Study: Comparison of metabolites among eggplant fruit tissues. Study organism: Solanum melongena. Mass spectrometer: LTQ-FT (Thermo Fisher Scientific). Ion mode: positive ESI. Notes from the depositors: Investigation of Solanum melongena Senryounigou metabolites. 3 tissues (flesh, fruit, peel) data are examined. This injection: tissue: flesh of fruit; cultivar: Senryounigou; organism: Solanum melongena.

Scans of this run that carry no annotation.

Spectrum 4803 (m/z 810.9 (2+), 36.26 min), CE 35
680.1 10000
737.1 9731
736.4 9531
1164.7 3132
722.6 2925
666.1 2839
788.1 2632
1165.6 2262
1221.6 1917
1065.5 1364
680.9 1202
1222.6 1114
793.7 1067
727.7 1014

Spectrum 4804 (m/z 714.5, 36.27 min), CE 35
573.5 10000
574.6 3191
600.5 568
601.5 323

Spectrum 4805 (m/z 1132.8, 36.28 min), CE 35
1101.5 10000
1102.5 739
1043.5 397
892.7 274

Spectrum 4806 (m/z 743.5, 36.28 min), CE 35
571.5 10000
599.6 2400
606.9 2023
694.2 1792
600.4 1370
656.1 989
724.4 905
598.9 877
692.8 867
728.0 806
629.4 782
310.2 681
601.6 670
572.3 633

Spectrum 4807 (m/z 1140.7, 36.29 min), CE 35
1081.7 10000
1082.7 7544
1121.8 5273
1083.7 2898
1122.7 1960
1123.7 1207
1081.1 927
1084.7 870
1011.6 601
1121.1 430
1053.7 414
1112.6 385
879.5 357
1010.8 345

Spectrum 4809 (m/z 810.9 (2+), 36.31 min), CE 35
736.6 10000
680.6 4231
679.8 3926
1164.6 3003
737.5 2114
722.7 1647
788.1 1251
1165.6 1133
665.8 963
666.4 912
793.2 867
1221.5 864
1065.5 780
1222.5 688

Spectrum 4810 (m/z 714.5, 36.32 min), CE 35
573.5 10000
574.6 3452
600.6 938
601.6 499

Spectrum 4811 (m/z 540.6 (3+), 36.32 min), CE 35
736.6 10000
737.7 1982
491.5 1436
509.7 1097
525.6 745
498.0 615
680.6 358
582.9 298
626.5 287
679.8 260
456.4 258

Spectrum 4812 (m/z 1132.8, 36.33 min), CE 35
1101.5 10000
1102.4 544
1083.8 262
1043.6 210

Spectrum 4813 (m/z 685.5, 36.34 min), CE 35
573.6 10000
317.3 1416
574.5 1035
572.8 697
313.3 591
299.2 266
650.3 229
569.6 213
648.8 201

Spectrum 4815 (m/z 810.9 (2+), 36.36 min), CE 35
736.6 10000
680.1 6279
737.6 1910
1164.7 1809
722.7 1450
666.6 1209
665.8 1188
788.1 1157
681.1 1115
1165.6 860
1065.5 720
1221.7 679
727.7 668
793.6 613

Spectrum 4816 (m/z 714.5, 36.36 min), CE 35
573.5 10000
574.5 4126
600.6 663
601.5 409
695.5 320

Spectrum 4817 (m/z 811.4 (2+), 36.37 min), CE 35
736.6 10000
680.1 5601
737.6 2389
722.7 1833
1164.6 1768
681.1 1569
666.1 1450
788.2 1423
1165.6 1188
1065.5 918
793.4 754
728.0 734
1221.6 699
1066.6 459

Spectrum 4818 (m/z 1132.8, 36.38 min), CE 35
1101.5 10000
1102.6 807
665.3 359
1083.9 269
1043.2 260
892.3 204

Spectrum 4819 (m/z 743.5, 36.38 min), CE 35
571.5 10000
725.4 3296
599.8 3240
694.0 3171
607.2 1519
656.2 1404
600.6 1365
335.4 1273
630.7 1236
629.1 1174
511.8 1060
707.5 824
598.7 557
629.7 546

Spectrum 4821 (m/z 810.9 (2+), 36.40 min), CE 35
680.1 10000
736.4 9385
737.0 7207
1164.6 3364
722.7 2710
737.6 2524
1165.6 2096
788.6 2036
787.9 1924
665.9 1776
666.5 1541
1221.6 1528
681.1 1494
1065.5 1370

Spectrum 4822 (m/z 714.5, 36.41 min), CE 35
573.5 10000
574.6 3738
600.5 941
601.5 419

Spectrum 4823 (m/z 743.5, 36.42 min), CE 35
571.5 10000
599.5 3259
725.0 3162
693.4 2145
600.6 2080
629.5 1488
656.2 1469
646.7 1179
630.5 1151
607.3 944
694.2 913
577.9 725
335.3 701
722.3 654

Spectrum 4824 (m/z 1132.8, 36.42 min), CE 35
1101.4 10000
1043.5 612
665.3 338
1102.2 290

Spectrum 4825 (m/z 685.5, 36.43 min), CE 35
573.4 10000
317.4 1128
574.4 614
658.7 307
667.5 266
318.3 255
666.5 204

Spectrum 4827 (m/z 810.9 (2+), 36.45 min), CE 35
736.6 10000
680.1 5264
737.6 2029
1164.6 1783
666.1 1766
722.7 1765
681.0 1278
1165.6 1117
788.7 1060
793.1 1047
1065.6 1005
1221.6 948
788.0 781
727.7 775

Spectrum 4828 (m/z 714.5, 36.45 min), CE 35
573.5 10000
574.6 3845
600.6 547
601.6 349

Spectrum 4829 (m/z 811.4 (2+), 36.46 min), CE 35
737.2 10000
680.1 8901
736.4 7886
1164.6 3210
666.1 2817
722.6 2399
1165.6 1665
788.6 1591
787.8 1353
681.1 1199
1221.6 1158
727.7 1049
793.7 868
1222.5 861

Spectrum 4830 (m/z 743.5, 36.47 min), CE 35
571.5 10000
656.4 1638
598.9 1576
629.6 1326
599.6 1204
608.4 1149
728.0 1070
335.5 989
630.6 981
724.9 964
693.9 905
578.2 794
609.3 677
645.4 579

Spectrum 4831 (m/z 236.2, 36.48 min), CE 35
86.1 10000
87.1 698

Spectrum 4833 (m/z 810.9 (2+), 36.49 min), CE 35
736.4 10000
737.1 8979
680.5 6470
679.8 5532
1164.6 3635
722.6 2937
666.1 2852
788.2 2793
1165.6 2192
1221.6 1447
1065.5 1310
793.6 1290
727.8 1013
1222.7 855

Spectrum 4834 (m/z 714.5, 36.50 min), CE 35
573.5 10000
574.5 3306
600.8 399
601.7 361

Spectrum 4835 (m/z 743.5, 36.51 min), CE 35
571.5 10000
693.2 2559
694.1 2206
599.4 1780
631.6 1439
725.4 1367
607.3 1362
598.4 1119
647.6 1107
600.5 1029
629.2 1019
335.4 847
724.7 844
730.4 723

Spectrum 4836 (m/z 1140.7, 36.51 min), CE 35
1081.7 10000
1082.7 5073
1121.7 3479
1122.7 2219
1083.7 1793
1123.6 664
1084.7 629
1053.6 405
1124.7 338
1010.6 275
879.5 248
1112.6 239
1111.6 218

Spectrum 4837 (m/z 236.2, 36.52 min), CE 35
86.1 10000
87.1 515

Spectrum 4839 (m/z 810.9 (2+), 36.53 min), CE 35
737.1 10000
736.3 9790
679.8 5371
680.6 4744
1164.6 3306
666.1 3140
788.2 2954
722.7 2573
1165.5 2019
1221.6 1610
1065.5 1130
793.7 1119
1222.6 994
994.5 889

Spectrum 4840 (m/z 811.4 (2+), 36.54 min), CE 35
680.1 10000
736.5 9995
737.1 9243
666.1 2910
722.7 2803
1164.6 2512
681.0 2153
788.7 1660
787.9 1631
793.7 1414
1065.6 1406
1221.5 1373
1165.6 1344
727.6 1255

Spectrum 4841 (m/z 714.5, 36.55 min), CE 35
573.4 10000
574.5 3816
600.8 602
601.7 357

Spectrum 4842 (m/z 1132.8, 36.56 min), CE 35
1101.5 10000
1043.6 436
1102.7 325
665.4 241

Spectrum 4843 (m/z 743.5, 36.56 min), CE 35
571.6 10000
607.4 2913
725.3 1913
599.6 1746
629.5 1624
694.1 1492
379.9 1273
648.0 1263
657.2 1085
728.2 950
600.7 862
609.5 822
373.4 555
243.4 453

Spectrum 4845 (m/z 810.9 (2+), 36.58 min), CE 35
736.7 10000
680.1 6235
1164.6 2067
737.5 2020
722.7 1588
793.6 1455
1165.6 1426
788.2 1334
1221.7 1082
666.7 1049
665.8 958
681.1 923
728.1 793
1065.5 709

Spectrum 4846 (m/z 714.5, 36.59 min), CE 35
573.5 10000
574.5 4731
600.7 438
601.6 428

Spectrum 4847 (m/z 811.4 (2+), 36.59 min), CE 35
736.4 10000
680.1 9937
737.1 9580
1164.6 3323
722.6 2529
666.6 1909
1165.6 1804
787.8 1769
665.9 1605
681.1 1556
1221.6 1510
788.6 1296
727.9 1216
738.1 1182

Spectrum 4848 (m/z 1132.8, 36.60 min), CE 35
1101.5 10000
1102.6 719
1043.6 439

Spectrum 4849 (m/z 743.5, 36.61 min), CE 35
571.6 10000
599.3 3767
694.0 3267
629.3 2057
728.1 1583
725.2 1477
693.4 1298
600.3 1149
601.4 866
607.5 859
631.7 820
545.4 786
655.6 784
701.0 671

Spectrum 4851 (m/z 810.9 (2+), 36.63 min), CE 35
736.7 10000
680.1 5107
788.2 1903
1164.6 1859
666.1 1838
737.5 1678
722.6 1642
681.0 1086
1165.6 1016
1221.6 1011
1065.6 692
793.2 640
994.5 624
738.2 549

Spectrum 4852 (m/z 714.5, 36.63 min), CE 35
573.5 10000
574.5 3977
601.5 480
600.6 464
600.0 260

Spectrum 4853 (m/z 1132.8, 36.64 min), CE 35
1101.5 10000
1102.3 929
1043.4 432
665.4 324
810.7 241

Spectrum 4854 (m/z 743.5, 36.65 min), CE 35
571.5 10000
693.7 4749
725.1 2991
599.6 2487
607.3 2372
656.0 2211
629.3 1920
306.5 1332
608.3 992
335.4 958
728.4 901
572.7 853
600.5 816
631.8 784

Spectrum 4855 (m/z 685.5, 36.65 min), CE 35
573.4 10000
317.4 542
574.3 388

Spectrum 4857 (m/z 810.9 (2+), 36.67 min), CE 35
736.6 10000
680.1 5547
737.6 2059
666.1 1841
1164.6 1625
788.2 1617
681.1 1290
1221.6 951
1165.7 895
722.4 851
723.1 805
1065.5 760
1222.7 698
994.5 598

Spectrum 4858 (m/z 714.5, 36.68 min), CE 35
573.5 10000
574.5 2722
601.6 573
600.5 439

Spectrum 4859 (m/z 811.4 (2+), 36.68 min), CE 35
736.4 10000
737.0 8237
680.6 5239
679.8 5093
1164.6 2932
666.1 2441
737.6 2365
722.6 2133
1165.6 1805
793.1 1647
787.9 1543
1221.7 1455
727.6 1049
1065.6 1048

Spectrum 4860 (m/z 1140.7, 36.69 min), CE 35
1081.6 10000
1082.7 5801
1121.7 3804
1122.7 2096
1083.6 1797
1123.8 789
1084.7 517
1010.6 489
1111.9 349
1054.7 278
915.5 236

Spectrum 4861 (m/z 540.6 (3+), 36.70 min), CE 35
736.6 10000
737.7 2148
491.3 1000
509.8 773
680.2 719
525.6 491
497.8 476
492.0 456

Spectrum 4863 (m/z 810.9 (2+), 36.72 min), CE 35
736.6 10000
680.1 6357
737.6 2323
1164.5 2129
666.1 1711
722.7 1553
681.0 1274
788.0 1265
1165.6 1229
1221.6 1136
1065.5 1118
788.7 789
793.7 592
728.1 461

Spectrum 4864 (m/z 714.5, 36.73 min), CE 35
573.5 10000
574.6 2864
600.6 438
601.6 421

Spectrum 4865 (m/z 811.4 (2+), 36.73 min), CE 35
737.1 10000
736.4 9004
679.9 4995
680.5 4780
1164.6 3115
788.1 3069
722.7 3013
666.1 2576
1165.7 1763
1065.6 1580
793.7 1511
738.1 1194
1222.6 1136
1221.6 1028

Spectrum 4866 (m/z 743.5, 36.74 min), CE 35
571.5 10000
599.6 1897
725.1 1887
600.5 1667
607.3 1263
317.4 1031
693.7 996
601.5 854
704.1 695
666.0 602
335.3 565
467.4 535
609.2 531
685.2 529

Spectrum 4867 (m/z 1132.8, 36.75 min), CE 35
1101.5 10000
1102.4 758
1043.4 299
665.3 220

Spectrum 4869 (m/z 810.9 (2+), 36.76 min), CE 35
736.6 10000
679.9 3540
680.5 2666
1164.6 2279
666.1 2098
737.6 1755
722.8 1466
681.1 1299
788.3 1226
1065.5 1189
1165.6 1165
1221.5 784
793.3 774
994.5 641

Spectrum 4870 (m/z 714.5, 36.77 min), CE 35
573.5 10000
574.5 4197
600.7 458
601.6 424

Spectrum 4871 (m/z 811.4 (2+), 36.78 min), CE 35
736.6 10000
680.1 4971
1164.6 1941
737.7 1587
788.1 1501
666.1 1461
1165.6 1195
722.7 1161
681.2 1138
793.3 862
1065.5 831
1221.6 721
794.1 563
723.6 461

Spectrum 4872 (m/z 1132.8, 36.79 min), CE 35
1101.5 10000
1043.4 536
1102.6 529
665.4 347
1083.7 209

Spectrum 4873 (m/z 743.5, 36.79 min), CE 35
571.5 10000
656.0 3218
599.6 2778
693.8 2678
725.1 2646
646.3 1846
600.6 1312
299.4 945
728.5 892
335.3 864
311.2 846
711.5 842
630.7 812
607.5 743
